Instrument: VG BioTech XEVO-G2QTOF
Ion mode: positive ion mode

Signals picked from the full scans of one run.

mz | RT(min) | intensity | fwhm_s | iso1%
740.666 | 0.80 | 6.4e2 | 1 | -
824.637 | 0.80 | 3.6e2 | 1 | 27
826.638 | 0.80 | 4.4e2 | 1 | -
962.539 | 0.81 | 4.6e2 | 1 | -
742.672 | 0.81 | 3.8e2 | 1 | -
908.602 | 0.81 | 3.2e2 | 1 | -
574.759 | 0.81 | 3.0e2 | 1 | -
910.601 | 0.81 | 3.3e2 | 1 | -
1050.493 | 0.81 | 2.8e2 | 0 | -
358.833 | 0.81 | 5.0e2 | 1 | -
1214.443 | 0.81 | 3.5e2 | 1 | -
190.911 | 0.81 | 5.9e2 | 3 | -
878.597 | 0.81 | 5.6e2 | 1 | -
1005.528 | 0.81 | 4.7e2 | 2 | -
210.880 | 0.81 | 4.7e2 | 1 | -
545.735 | 0.81 | 4.5e2 | 2 | -
610.710 | 0.81 | 3.1e2 | 1 | -
1383.334 | 0.81 | 2.9e2 | 1 | -
1090.486 | 0.82 | 4.7e2 | 1 | 99
1300.367 | 0.82 | 4.2e2 | 1 | 72
1130.441 | 0.82 | 3.7e2 | 1 | -
1082.489 | 0.82 | 3.4e2 | 1 | -
123.927 | 0.82 | 3.4e2 | 3 | -
1291.400 | 0.82 | 3.0e2 | 1 | 66
1376.357 | 0.82 | 2.8e2 | 1 | -
1047.499 | 0.82 | 6.8e2 | 2 | -
459.780 | 0.82 | 5.9e2 | 2 | -
610.717 | 0.82 | 5.3e2 | 1 | -
1081.505 | 0.82 | 4.4e2 | 1 | -
276.875 | 0.82 | 4.3e2 | 1 | -
694.680 | 0.82 | 4.0e2 | 1 | -
696.680 | 0.82 | 3.8e2 | 1 | -
612.721 | 0.82 | 3.4e2 | 1 | -
1040.501 | 0.82 | 3.1e2 | 1 | -
1088.478 | 0.82 | 3.0e2 | 1 | -
913.584 | 0.82 | 2.9e2 | 2 | -
921.568 | 0.82 | 5.3e2 | 1 | -
966.541 | 0.82 | 5.3e2 | 2 | -
922.552 | 0.82 | 4.6e2 | 1 | 35
1217.423 | 0.82 | 4.0e2 | 1 | -
1218.406 | 0.82 | 3.6e2 | 1 | -
882.590 | 0.82 | 3.4e2 | 1 | -
1470.290 | 0.82 | 3.4e2 | 1 | -
798.617 | 0.82 | 3.3e2 | 1 | -
694.690 | 0.82 | 3.1e2 | 1 | -
1080.502 | 0.82 | 3.0e2 | 1 | -
1006.017 | 0.82 | 2.8e2 | 1 | 186
210.883 | 0.82 | 6.5e2 | 2 | -
293.850 | 0.82 | 5.0e2 | 1 | -
1005.511 | 0.82 | 4.9e2 | 1 | -
444.799 | 0.82 | 4.1e2 | 1 | -
1468.331 | 0.82 | 3.2e2 | 1 | -
1165.456 | 0.82 | 3.1e2 | 1 | -
1342.348 | 0.82 | 3.0e2 | 1 | -
1382.349 | 0.82 | 3.0e2 | 2 | -
1300.389 | 0.83 | 7.1e2 | 1 | -
1048.518 | 0.83 | 6.1e2 | 1 | -
1089.474 | 0.83 | 5.9e2 | 1 | 70
1050.490 | 0.83 | 4.7e2 | 1 | -
630.686 | 0.83 | 4.6e2 | 1 | -
444.794 | 0.83 | 4.6e2 | 3 | -
1384.344 | 0.83 | 4.6e2 | 1 | 54
1258.403 | 0.83 | 4.2e2 | 1 | 123
1218.443 | 0.83 | 4.0e2 | 1 | -
488.795 | 0.83 | 4.0e2 | 1 | -
1302.375 | 0.83 | 3.8e2 | 1 | -
1039.513 | 0.83 | 3.4e2 | 2 | -
1007.509 | 0.83 | 3.3e2 | 1 | -
997.526 | 0.83 | 3.2e2 | 1 | -
862.604 | 0.83 | 3.1e2 | 2 | -
954.545 | 0.83 | 2.9e2 | 1 | -
1006.532 | 0.83 | 5.2e2 | 1 | -
965.529 | 0.83 | 4.9e2 | 1 | -
1134.450 | 0.83 | 4.2e2 | 2 | -
1214.408 | 0.83 | 3.9e2 | 1 | 114
997.545 | 0.83 | 3.5e2 | 1 | -
294.853 | 0.83 | 4.5e2 | 1 | -
778.647 | 0.83 | 4.4e2 | 2 | -
1218.419 | 0.83 | 3.7e2 | 1 | -
920.550 | 0.83 | 3.6e2 | 1 | -
955.552 | 0.83 | 3.4e2 | 2 | -
946.560 | 0.83 | 3.4e2 | 2 | -
921.536 | 0.83 | 3.3e2 | 1 | -
1173.461 | 0.83 | 3.2e2 | 1 | -
1122.471 | 0.83 | 3.1e2 | 1 | -
1294.378 | 0.83 | 3.0e2 | 1 | -
999.523 | 0.83 | 2.9e2 | 1 | -
293.854 | 0.83 | 4.1e2 | 1 | -
1298.380 | 0.83 | 3.9e2 | 2 | -
1131.446 | 0.83 | 3.4e2 | 2 | -
630.698 | 0.83 | 2.8e2 | 2 | -
1175.453 | 0.83 | 4.0e2 | 1 | -
632.658 | 0.83 | 3.5e2 | 1 | -
714.644 | 0.83 | 3.2e2 | 2 | -
459.769 | 0.84 | 6.1e2 | 2 | -
543.725 | 0.84 | 4.7e2 | 1 | -
786.592 | 0.84 | 4.1e2 | 1 | -
276.871 | 0.84 | 3.8e2 | 1 | -
519.802 | 0.84 | 3.5e2 | 1 | -
784.582 | 0.84 | 4.2e2 | 1 | -
